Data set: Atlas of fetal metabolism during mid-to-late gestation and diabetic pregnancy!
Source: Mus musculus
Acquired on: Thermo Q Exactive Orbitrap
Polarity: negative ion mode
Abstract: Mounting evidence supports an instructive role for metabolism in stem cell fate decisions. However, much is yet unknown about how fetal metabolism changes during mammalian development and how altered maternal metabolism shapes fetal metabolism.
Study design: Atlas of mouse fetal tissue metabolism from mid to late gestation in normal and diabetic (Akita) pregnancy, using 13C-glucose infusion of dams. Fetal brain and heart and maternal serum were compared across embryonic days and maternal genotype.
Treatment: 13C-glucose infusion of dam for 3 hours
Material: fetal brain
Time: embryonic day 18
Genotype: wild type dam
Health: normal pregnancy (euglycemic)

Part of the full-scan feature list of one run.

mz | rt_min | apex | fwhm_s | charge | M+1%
305.2477 | 1.55 | 2.0e5 | 21 | 1 | 26
280.2639 | 1.60 | 1.3e8 | 27 | 1 | 20
227.2009 | 1.60 | 5.2e7 | 18 | 1 | 14
255.2323 | 1.60 | 3.4e7 | 21 | 1 | 17
282.2795 | 1.60 | 5.5e6 | 27 | 1 | 19
342.2640 | 1.60 | 1.7e6 | 27 | 1 | 21
449.1490 | 1.60 | 1.0e6 | 21 | 1 | 20
766.5211 | 1.60 | 8.5e5 | 33 | 1 | 52
447.1332 | 1.60 | 7.9e5 | 21 | 1 | 22
241.2167 | 1.60 | 3.0e5 | 18 | - | -
70.0660 | 1.60 | 3.0e5 | 27 | - | -
213.1849 | 1.60 | 2.8e5 | 18 | - | -
738.4881 | 1.60 | 2.5e5 | 24 | - | -
297.2429 | 1.60 | 2.1e5 | 21 | - | -
485.4053 | 1.60 | 1.9e5 | 18 | 1 | 35
278.2484 | 1.65 | 1.6e7 | 24 | 1 | 19
254.2483 | 1.65 | 8.8e6 | 24 | 1 | 16
205.1587 | 1.65 | 2.0e6 | 21 | 1 | 13
292.2276 | 1.65 | 8.7e5 | 27 | 1 | 22
324.2535 | 1.65 | 8.5e5 | 27 | 1 | 22
385.1775 | 1.65 | 7.4e5 | 24 | 1 | 23
308.2952 | 1.65 | 6.0e5 | 24 | 1 | 31
199.1693 | 1.65 | 5.6e5 | 21 | 1 | 12
296.2587 | 1.65 | 5.5e5 | 24 | 1 | 16
227.2384 | 1.65 | 4.0e5 | 27 | - | -
355.1674 | 1.65 | 3.3e5 | 21 | 1 | 16
223.1095 | 1.65 | 2.9e5 | 15 | - | -
280.2065 | 1.65 | 2.8e5 | 27 | - | -
227.2930 | 1.65 | 2.7e5 | 15 | - | -
239.0590 | 1.65 | 2.5e5 | 24 | - | -
340.2482 | 1.65 | 2.4e5 | 24 | 1 | 21
294.2428 | 1.65 | 2.3e5 | 24 | - | -
227.1617 | 1.65 | 2.2e5 | 18 | - | -
314.2695 | 1.70 | 8.3e5 | 24 | 1 | 20
312.2538 | 1.70 | 6.9e5 | 21 | 1 | 21
280.3114 | 1.70 | 6.5e5 | 21 | - | -
226.2167 | 1.70 | 5.7e5 | 21 | 1 | 18
310.2382 | 1.70 | 4.9e5 | 27 | 1 | 17
171.1378 | 1.70 | 4.0e5 | 18 | - | -
280.1996 | 1.70 | 2.2e5 | 27 | - | -
227.2354 | 1.70 | 2.1e5 | 18 | - | -
157.1220 | 1.75 | 1.1e6 | 15 | 1 | 9
584.3555 | 1.75 | 4.0e5 | 24 | 1 | 32
480.3085 | 1.75 | 3.9e5 | 27 | 1 | 31
417.1545 | 1.75 | 2.9e5 | 21 | 1 | 30
165.0396 | 1.75 | 2.9e5 | 21 | - | -
478.2923 | 1.75 | 2.6e5 | 21 | 1 | 30
209.0938 | 1.75 | 2.6e5 | 12 | - | -
524.2767 | 1.75 | 2.3e5 | 24 | 1 | 34
198.1852 | 1.75 | 2.0e5 | 18 | - | -
556.3240 | 1.80 | 2.0e6 | 21 | 1 | 30
328.2485 | 1.80 | 4.3e5 | 18 | 1 | 20
452.2771 | 1.80 | 4.1e5 | 21 | 1 | 25
582.3396 | 1.80 | 3.3e5 | 24 | 1 | 33
554.3081 | 1.80 | 2.1e5 | 18 | 1 | 28
280.2340 | 1.80 | 2.0e5 | 9 | - | -
143.1063 | 1.85 | 1.6e6 | 18 | 1 | 9
233.0758 | 1.85 | 1.0e6 | 12 | 2 | 21
202.0533 | 1.85 | 9.4e5 | 15 | 1 | 9
467.1591 | 1.85 | 3.5e5 | 15 | 1 | 27
129.0907 | 1.90 | 1.1e6 | 15 | - | -
239.1757 | 1.90 | 8.9e5 | 12 | 1 | 14
514.2827 | 1.95 | 3.1e6 | 15 | 1 | 29
917.4763 | 1.95 | 3.1e5 | 15 | 2 | 81
227.1758 | 1.95 | 3.0e5 | 21 | - | -
232.0681 | 1.95 | 2.2e5 | 12 | - | -
115.0751 | 2.00 | 1.4e7 | 9 | - | -
199.1441 | 2.00 | 9.8e6 | 9 | 1 | 9
129.0543 | 2.00 | 4.4e6 | 12 | 1 | 6
190.1437 | 2.00 | 1.5e6 | 12 | - | -
254.1156 | 2.00 | 1.0e6 | 12 | - | -
182.0447 | 2.00 | 9.7e5 | 9 | - | -
530.2778 | 2.00 | 4.4e5 | 12 | - | -
159.0650 | 2.00 | 2.2e5 | 12 | - | -
238.1269 | 2.00 | 2.0e5 | 42 | - | -
112.9842 | 2.05 | 9.3e5 | 16 | - | -
135.0438 | 2.05 | 7.4e5 | 22 | - | -
199.0060 | 2.05 | 2.7e5 | 19 | - | -
131.0700 | 2.05 | 2.3e5 | 28 | - | -
169.0970 | 2.10 | 8.9e5 | 35 | - | -
103.0386 | 2.10 | 7.9e5 | 22 | 1 | 4
166.0531 | 2.16 | 3.1e6 | 143 | - | -
172.9902 | 2.16 | 3.9e5 | 16 | 1 | 8
170.9956 | 2.16 | 2.4e5 | 206 | - | -
148.9996 | 2.21 | 1.3e6 | 19 | 1 | 3
190.0532 | 2.21 | 3.1e5 | 38 | 1 | 11
115.0386 | 2.26 | 2.0e5 | 38 | - | -
134.0458 | 2.32 | 2.3e5 | 41 | 1 | 7
121.0281 | 2.47 | 9.3e6 | 35 | 1 | 8
125.0342 | 2.53 | 7.6e5 | 32 | 1 | 6
241.0822 | 2.53 | 2.3e5 | 32 | 1 | 13
188.9851 | 2.53 | 2.0e5 | 16 | - | -
117.0543 | 2.58 | 3.4e5 | 42 | 1 | 5
194.0117 | 2.74 | 4.0e5 | 36 | 1 | 8
87.0437 | 2.79 | 3.0e5 | 49 | - | -
111.0186 | 3.35 | 1.0e6 | 40 | 1 | 4
218.1025 | 3.45 | 9.5e6 | 49 | 1 | 9
437.2129 | 3.45 | 7.3e5 | 29 | 1 | 22
240.0846 | 3.45 | 3.0e5 | 42 | 1 | 10
392.0678 | 3.45 | 2.9e5 | 33 | 1 | 16
87.0073 | 3.45 | 2.6e5 | 36 | 1 | 9
212.0013 | 3.45 | 2.0e5 | 19 | 1 | 8
281.0984 | 3.51 | 2.1e5 | 39 | 1 | 10
130.0496 | 3.67 | 3.7e5 | 45 | 1 | 8
134.0458 | 3.67 | 2.7e5 | 51 | 1 | 7
385.1278 | 3.78 | 5.9e5 | 25 | 1 | 15
356.0285 | 3.78 | 5.7e5 | 29 | 1 | 12
190.0709 | 3.78 | 2.0e5 | 48 | 1 | 14
166.0167 | 3.83 | 9.0e6 | 42 | 1 | 6
89.0230 | 3.83 | 5.3e5 | 23 | - | -
112.0502 | 3.88 | 2.4e5 | 42 | 1 | 5
339.9822 | 3.88 | 2.4e5 | 42 | - | -
181.0495 | 3.99 | 1.6e6 | 35 | 1 | 9
92.0330 | 3.99 | 8.4e5 | 10 | - | -
90.0263 | 3.99 | 5.0e5 | 10 | - | -
196.0274 | 3.99 | 2.9e5 | 39 | 1 | 8
164.0704 | 4.04 | 4.1e6 | 26 | 1 | 9
160.0602 | 4.09 | 7.1e5 | 42 | 1 | 7
410.0864 | 4.09 | 7.0e5 | 29 | 1 | 19
243.0614 | 4.09 | 2.7e5 | 39 | 1 | 14
178.0167 | 4.09 | 2.2e5 | 35 | 1 | 6
111.0186 | 4.15 | 1.3e6 | 39 | 1 | 5
89.0133 | 4.15 | 6.4e5 | 19 | 1 | 14
89.0444 | 4.15 | 3.3e5 | 13 | - | -
187.0407 | 4.20 | 2.0e6 | 26 | 1 | 19
89.0317 | 4.20 | 7.3e5 | 23 | 1 | 11
186.0443 | 4.20 | 4.8e5 | 26 | - | -
135.0649 | 4.20 | 3.6e5 | 32 | 1 | 6
245.0771 | 4.20 | 3.1e5 | 36 | 1 | 9
89.0230 | 4.25 | 5.9e7 | 23 | 1 | 0
92.0330 | 4.25 | 1.1e7 | 26 | - | -
90.0263 | 4.25 | 6.6e6 | 26 | 1 | 6
103.0386 | 4.31 | 1.2e6 | 32 | 1 | 4
89.0210 | 4.31 | 8.3e5 | 20 | - | -
89.0451 | 4.31 | 6.9e5 | 20 | 1 | 8
89.0202 | 4.31 | 3.9e5 | 23 | - | -
89.0321 | 4.36 | 6.7e5 | 29 | 1 | 8
89.0002 | 4.36 | 5.9e5 | 10 | - | -
89.0341 | 4.36 | 2.2e5 | 20 | - | -
89.0152 | 4.36 | 2.0e5 | 16 | - | -
89.0230 | 4.42 | 4.1e7 | 13 | - | -
166.0531 | 4.42 | 2.9e6 | 165 | - | -
190.0508 | 4.42 | 7.1e5 | 26 | 1 | 12
221.0113 | 4.42 | 5.8e5 | 13 | 1 | 21
306.0571 | 4.42 | 2.0e5 | 48 | 1 | 10
224.0214 | 4.42 | 1.9e5 | 13 | - | -
135.0298 | 4.47 | 8.1e5 | 39 | 1 | 7
89.0140 | 4.47 | 6.9e5 | 29 | 1 | 9
89.0324 | 4.47 | 6.2e5 | 16 | 1 | 8
172.9567 | 4.47 | 4.0e5 | 67 | - | -
130.0859 | 4.53 | 6.7e6 | 39 | - | -
193.0706 | 4.53 | 1.0e6 | 29 | 1 | 7
89.0230 | 4.58 | 2.5e7 | 16 | - | -
152.0010 | 4.58 | 4.2e6 | 19 | 1 | 3
90.0264 | 4.58 | 4.1e6 | 19 | - | -
204.0859 | 4.58 | 3.0e5 | 64 | 1 | 9
119.0336 | 4.58 | 2.3e5 | 51 | - | -
217.0820 | 4.63 | 5.3e5 | 32 | 1 | 25
103.0135 | 4.63 | 4.3e5 | 26 | 1 | 5
128.0339 | 4.69 | 2.5e6 | 29 | 1 | 14
131.0893 | 4.69 | 4.2e5 | 39 | 1 | 6
235.9528 | 4.74 | 2.2e5 | 29 | - | -
178.0709 | 4.84 | 3.3e5 | 32 | 1 | 7
155.0085 | 4.84 | 2.8e5 | 25 | - | -
187.0713 | 4.90 | 7.1e5 | 25 | 1 | 12
322.0080 | 4.90 | 2.8e5 | 22 | - | -
116.0703 | 4.90 | 2.6e5 | 32 | 1 | 4
267.0730 | 4.95 | 5.3e5 | 32 | 1 | 11
144.0289 | 4.95 | 3.8e5 | 25 | 1 | 10
146.0446 | 5.00 | 3.9e6 | 22 | 1 | 6
195.0434 | 5.00 | 2.0e5 | 25 | 1 | 11
225.0636 | 5.06 | 2.1e5 | 25 | 1 | 14
203.0816 | 5.11 | 2.6e6 | 25 | - | -
189.0393 | 5.11 | 1.6e6 | 22 | 1 | 8
298.9559 | 5.16 | 2.6e5 | 19 | - | -
124.9900 | 5.22 | 4.3e6 | 22 | 1 | 2
373.0020 | 5.27 | 6.4e5 | 31 | 1 | 14
317.0176 | 5.27 | 2.7e5 | 25 | 1 | 9
315.0022 | 5.27 | 2.5e5 | 22 | 1 | 10
389.0842 | 5.27 | 2.2e5 | 19 | - | -
303.0108 | 5.32 | 2.5e5 | 28 | - | -
199.0366 | 5.37 | 1.9e7 | 28 | 1 | 5
389.0483 | 5.37 | 1.7e6 | 19 | 1 | 12
399.0817 | 5.37 | 1.6e6 | 19 | 1 | 12
421.0638 | 5.37 | 2.7e5 | 22 | 1 | 13
410.1246 | 5.37 | 2.6e5 | 31 | - | -
391.0639 | 5.42 | 1.9e6 | 28 | 1 | 13
163.0600 | 5.42 | 8.7e5 | 31 | 1 | 7
242.0776 | 5.42 | 4.9e5 | 28 | 1 | 9
221.0187 | 5.42 | 3.7e5 | 31 | 1 | 5
199.0666 | 5.42 | 2.0e5 | 25 | - | -
191.0186 | 5.53 | 1.1e7 | 41 | 1 | 7
383.0459 | 5.53 | 5.9e5 | 35 | 1 | 14
443.1062 | 5.53 | 3.7e5 | 19 | 1 | 17
372.9699 | 5.53 | 2.5e5 | 44 | 1 | 14
85.0281 | 5.53 | 2.2e5 | 163 | - | -
129.0180 | 5.58 | 4.5e6 | 57 | 1 | 5
294.9927 | 5.58 | 4.5e5 | 44 | 1 | 6
173.0556 | 5.58 | 2.0e5 | 29 | 1 | 12
351.0703 | 5.58 | 1.9e5 | 19 | - | -
116.0704 | 5.63 | 4.2e6 | 25 | 1 | 5
243.0616 | 5.63 | 1.4e6 | 29 | 1 | 9
128.0703 | 5.63 | 3.6e5 | 26 | 1 | 7
151.0249 | 5.69 | 1.2e6 | 25 | 1 | 6
152.9945 | 5.69 | 2.5e5 | 25 | - | -
179.0550 | 5.85 | 7.4e5 | 26 | 1 | 7
114.0547 | 5.95 | 4.5e6 | 29 | 1 | 8
202.0475 | 6.01 | 4.3e5 | 25 | 1 | 10
254.0148 | 6.01 | 4.0e5 | 54 | 1 | 8
180.0655 | 6.06 | 4.5e6 | 22 | 1 | 9
151.0599 | 6.06 | 5.3e5 | 25 | 1 | 7
383.1218 | 6.06 | 4.3e5 | 19 | 1 | 20
391.1537 | 6.06 | 3.9e5 | 19 | 1 | 17
354.0311 | 6.06 | 2.7e5 | 19 | 1 | 13
372.0928 | 6.06 | 2.0e5 | 22 | 1 | 17
348.0862 | 6.17 | 3.0e5 | 22 | 1 | 18
132.0289 | 6.17 | 2.1e5 | 22 | - | -
135.0285 | 6.22 | 8.2e6 | 28 | 1 | 8
327.0561 | 6.22 | 8.7e5 | 28 | 1 | 16
139.0419 | 6.22 | 2.3e5 | 22 | - | -
138.0386 | 6.22 | 2.0e5 | 25 | - | -
222.0974 | 6.27 | 7.8e5 | 22 | 1 | 9
101.0230 | 6.27 | 5.7e5 | 28 | 1 | 4
220.1181 | 6.27 | 2.2e5 | 22 | - | -
173.0920 | 6.32 | 5.7e5 | 22 | 1 | 7
287.0516 | 6.37 | 2.8e6 | 22 | 1 | 12
94.9792 | 6.37 | 2.0e6 | 346 | - | -
111.0186 | 6.37 | 3.8e5 | 22 | 1 | 5
163.0236 | 6.37 | 2.3e5 | 22 | - | -
245.0425 | 6.48 | 1.9e6 | 22 | 1 | 7
167.0198 | 6.48 | 7.5e5 | 25 | 1 | 8
211.0003 | 6.48 | 3.0e5 | 22 | 1 | 9
102.0547 | 6.48 | 2.0e5 | 38 | - | -
96.9684 | 6.64 | 2.7e6 | 10 | - | -
78.9175 | 6.64 | 2.1e5 | 29 | - | -
270.9454 | 6.69 | 1.5e6 | 26 | 1 | 7
80.9154 | 6.69 | 2.5e5 | 29 | - | -
96.9684 | 6.75 | 4.8e6 | 16 | 1 | 1
246.0565 | 6.75 | 4.6e5 | 22 | 1 | 9
347.1022 | 6.75 | 2.5e5 | 22 | 1 | 16
217.0475 | 6.80 | 1.6e6 | 19 | 1 | 11
208.9849 | 6.80 | 1.0e6 | 41 | 1 | 6
189.0030 | 6.80 | 7.2e5 | 45 | 1 | 7
181.0707 | 6.80 | 6.3e5 | 26 | 1 | 12
226.9956 | 6.86 | 1.2e7 | 35 | 1 | 6
226.0116 | 6.86 | 1.1e6 | 35 | 1 | 7
208.9336 | 6.86 | 9.8e5 | 26 | - | -
197.8069 | 6.86 | 8.8e5 | 22 | - | -
193.0123 | 6.86 | 8.2e5 | 16 | 1 | 4
195.8098 | 6.86 | 6.9e5 | 22 | - | -
181.0277 | 6.86 | 4.9e5 | 26 | - | -
145.0129 | 6.86 | 4.6e5 | 35 | 1 | 5
117.0179 | 6.86 | 4.4e5 | 216 | - | -
199.8040 | 6.86 | 4.3e5 | 22 | - | -
242.0333 | 6.86 | 3.9e5 | 16 | - | -
210.9306 | 6.86 | 3.8e5 | 26 | - | -
134.8933 | 6.86 | 3.7e5 | 13 | - | -
161.0079 | 6.86 | 2.2e5 | 35 | - | -
290.0876 | 6.86 | 2.1e5 | 19 | - | -
157.0355 | 6.91 | 3.6e6 | 16 | 1 | 4
308.0981 | 6.91 | 2.5e6 | 19 | 1 | 14
189.0870 | 6.91 | 5.1e5 | 19 | 1 | 7
176.0084 | 6.91 | 2.7e5 | 16 | - | -
118.0496 | 6.96 | 9.4e6 | 22 | 1 | 4
275.0535 | 6.96 | 2.8e6 | 16 | 1 | 10
99.0073 | 6.96 | 3.5e5 | 41 | - | -
431.1031 | 6.96 | 1.9e5 | 19 | - | -
215.0318 | 7.02 | 9.6e5 | 19 | 1 | 19
387.0773 | 7.02 | 5.8e5 | 16 | 1 | 16
358.1348 | 7.02 | 5.0e5 | 13 | 1 | 13
239.0765 | 7.02 | 4.8e5 | 19 | 1 | 11
111.0074 | 7.02 | 3.6e5 | 122 | - | -
221.0519 | 7.02 | 2.3e5 | 19 | - | -
435.1344 | 7.02 | 2.2e5 | 16 | - | -
115.0023 | 7.02 | 2.1e5 | 29 | - | -
195.0500 | 7.07 | 1.1e7 | 25 | 1 | 7
310.0774 | 7.07 | 1.2e6 | 19 | 1 | 12
298.1137 | 7.07 | 5.1e5 | 16 | 1 | 20
206.0296 | 7.07 | 4.4e5 | 47 | 1 | 7
318.0952 | 7.12 | 9.3e6 | 18 | 1 | 10
171.0052 | 7.12 | 5.0e6 | 18 | 1 | 3
165.0392 | 7.12 | 8.6e5 | 53 | - | -
197.0210 | 7.12 | 6.4e5 | 18 | 1 | 6
254.0147 | 7.12 | 4.5e5 | 37 | - | -
142.9972 | 7.12 | 3.3e5 | 38 | - | -
282.0508 | 7.12 | 2.7e5 | 15 | - | -
292.0662 | 7.12 | 2.6e5 | 19 | - | -
364.0912 | 7.17 | 1.2e6 | 18 | 1 | 14
256.0949 | 7.17 | 7.8e5 | 18 | 1 | 10
79.9555 | 7.17 | 5.2e5 | 9 | - | -
88.0390 | 7.22 | 1.9e7 | 18 | 1 | 4
381.1094 | 7.22 | 2.3e6 | 18 | 1 | 11
130.0497 | 7.22 | 1.7e6 | 21 | 1 | 6
387.1642 | 7.22 | 8.6e5 | 18 | 1 | 13
304.0701 | 7.22 | 8.3e5 | 18 | 1 | 22
310.0902 | 7.22 | 1.9e5 | 18 | - | -
124.0059 | 7.27 | 2.5e8 | 12 | 1 | 0
145.0605 | 7.27 | 4.5e6 | 9 | - | -
316.0335 | 7.27 | 3.5e6 | 21 | 1 | 9
298.0231 | 7.27 | 1.3e6 | 15 | - | -
130.0214 | 7.27 | 3.3e5 | 21 | - | -
506.1233 | 7.27 | 3.2e5 | 15 | - | -
88.0168 | 7.27 | 3.1e5 | 21 | - | -
315.0495 | 7.27 | 2.9e5 | 24 | 1 | 14
248.9189 | 7.27 | 2.7e5 | 12 | - | -
88.0614 | 7.27 | 2.3e5 | 9 | - | -
335.0943 | 7.27 | 2.2e5 | 36 | - | -
130.0608 | 7.32 | 2.0e7 | 21 | 1 | 4
125.0054 | 7.32 | 2.1e6 | 24 | - | -
505.1050 | 7.32 | 2.0e6 | 15 | 1 | 13
79.9555 | 7.32 | 1.8e6 | 21 | - | -
124.0107 | 7.32 | 1.7e6 | 24 | 1 | 4
123.9925 | 7.32 | 9.1e5 | 18 | - | -
511.1594 | 7.32 | 8.8e5 | 18 | 1 | 15
124.0097 | 7.32 | 8.6e5 | 30 | 1 | 16
255.0761 | 7.32 | 7.6e5 | 18 | - | -
386.1455 | 7.32 | 6.7e5 | 18 | 1 | 10
124.0121 | 7.32 | 6.0e5 | 24 | 1 | 13
91.0490 | 7.32 | 4.9e5 | 21 | - | -
636.1742 | 7.32 | 4.8e5 | 18 | - | -
261.1311 | 7.32 | 4.5e5 | 18 | - | -
123.9970 | 7.32 | 4.5e5 | 21 | - | -
124.0134 | 7.32 | 4.1e5 | 27 | - | -
124.0146 | 7.32 | 4.1e5 | 27 | - | -
380.0906 | 7.32 | 3.1e5 | 18 | - | -
163.9985 | 7.32 | 2.5e5 | 33 | - | -
88.0175 | 7.32 | 2.3e5 | 21 | - | -
249.1268 | 7.32 | 2.3e5 | 24 | - | -
761.1886 | 7.32 | 2.1e5 | 21 | - | -
167.9961 | 7.32 | 2.1e5 | 24 | - | -
131.0577 | 7.32 | 2.0e5 | 24 | - | -
249.0349 | 7.32 | 1.9e5 | 21 | - | -
249.0214 | 7.37 | 3.5e7 | 18 | 1 | 4
125.0093 | 7.37 | 6.0e6 | 24 | - | -
499.0502 | 7.37 | 2.2e6 | 18 | 1 | 12
124.0012 | 7.37 | 1.9e6 | 24 | - | -
124.0023 | 7.37 | 1.8e6 | 21 | - | -
124.0247 | 7.37 | 8.8e5 | 24 | - | -
630.1193 | 7.37 | 8.7e5 | 18 | 1 | 18
125.0030 | 7.37 | 8.6e5 | 21 | - | -
624.0646 | 7.37 | 5.3e5 | 21 | 1 | 17
374.0358 | 7.37 | 4.3e5 | 18 | - | -
363.0731 | 7.37 | 3.2e5 | 12 | - | -
755.1340 | 7.37 | 3.1e5 | 21 | - | -
250.0198 | 7.37 | 3.0e5 | 18 | - | -
880.1480 | 7.37 | 2.0e5 | 21 | 1 | 26
749.0791 | 7.37 | 1.9e5 | 24 | - | -
124.0420 | 7.42 | 2.9e6 | 12 | 1 | 2
123.9685 | 7.42 | 2.8e6 | 12 | 1 | 3
123.9908 | 7.42 | 1.2e6 | 30 | - | -
270.0761 | 7.42 | 4.5e5 | 21 | 1 | 19
271.0035 | 7.42 | 4.1e5 | 43 | - | -
88.0605 | 7.42 | 2.0e5 | 21 | - | -
300.0388 | 7.47 | 1.1e7 | 24 | 1 | 10
359.0419 | 7.47 | 5.5e6 | 31 | 1 | 15
358.0456 | 7.47 | 1.3e6 | 31 | - | -
175.0835 | 7.47 | 9.8e5 | 15 | - | -
174.9609 | 7.47 | 9.4e5 | 15 | 1 | 7
190.0346 | 7.47 | 8.3e5 | 28 | 1 | 8
471.0691 | 7.47 | 6.9e5 | 21 | 1 | 19
123.9884 | 7.47 | 5.1e5 | 21 | - | -
365.0352 | 7.47 | 5.0e5 | 31 | 1 | 18
787.1149 | 7.47 | 4.3e5 | 18 | 1 | 32
299.0313 | 7.47 | 2.4e5 | 21 | - | -
145.1066 | 7.47 | 2.4e5 | 15 | - | -
174.9943 | 7.47 | 2.3e5 | 28 | - | -
425.0535 | 7.47 | 1.9e5 | 21 | - | -
175.0235 | 7.52 | 1.3e8 | 28 | 1 | 7
145.0605 | 7.52 | 2.9e7 | 25 | 1 | 16
174.0158 | 7.52 | 5.4e6 | 40 | 1 | 14
346.0549 | 7.52 | 4.1e6 | 21 | 1 | 14
662.1004 | 7.52 | 2.3e6 | 22 | 1 | 28
124.0434 | 7.52 | 1.4e6 | 19 | 1 | 4
124.0199 | 7.52 | 1.2e6 | 30 | - | -
115.0022 | 7.52 | 1.2e6 | 34 | - | -
148.0705 | 7.52 | 9.8e5 | 25 | - | -
127.0499 | 7.52 | 7.3e5 | 25 | 1 | 17
108.0110 | 7.52 | 3.7e5 | 22 | - | -
87.0073 | 7.52 | 3.0e5 | 34 | - | -
540.0524 | 7.52 | 3.0e5 | 22 | 1 | 25
102.0183 | 7.52 | 2.8e5 | 25 | - | -
349.0404 | 7.52 | 2.4e5 | 28 | - | -
149.0739 | 7.52 | 2.3e5 | 25 | - | -
112.9865 | 7.52 | 2.3e5 | 31 | - | -
146.0578 | 7.52 | 1.9e5 | 25 | - | -
351.0561 | 7.57 | 1.4e7 | 25 | 1 | 14
112.0502 | 7.57 | 1.3e6 | 49 | 1 | 6
174.9632 | 7.57 | 9.6e5 | 19 | 1 | 7
175.0315 | 7.57 | 7.4e5 | 28 | - | -
165.0181 | 7.57 | 5.8e5 | 83 | 1 | 10
174.9911 | 7.57 | 2.5e5 | 22 | - | -
382.5495 | 7.57 | 2.1e5 | 15 | - | -
131.0448 | 7.62 | 1.8e6 | 22 | 1 | 9
371.0822 | 7.62 | 1.1e6 | 31 | 1 | 14
175.0299 | 7.62 | 4.0e5 | 22 | - | -
175.0078 | 7.62 | 2.7e5 | 19 | - | -
145.1076 | 7.62 | 1.9e5 | 12 | - | -
175.0856 | 7.68 | 9.4e5 | 34 | 1 | 7
174.9986 | 7.68 | 7.1e5 | 28 | - | -
379.0681 | 7.68 | 3.8e5 | 28 | 1 | 14
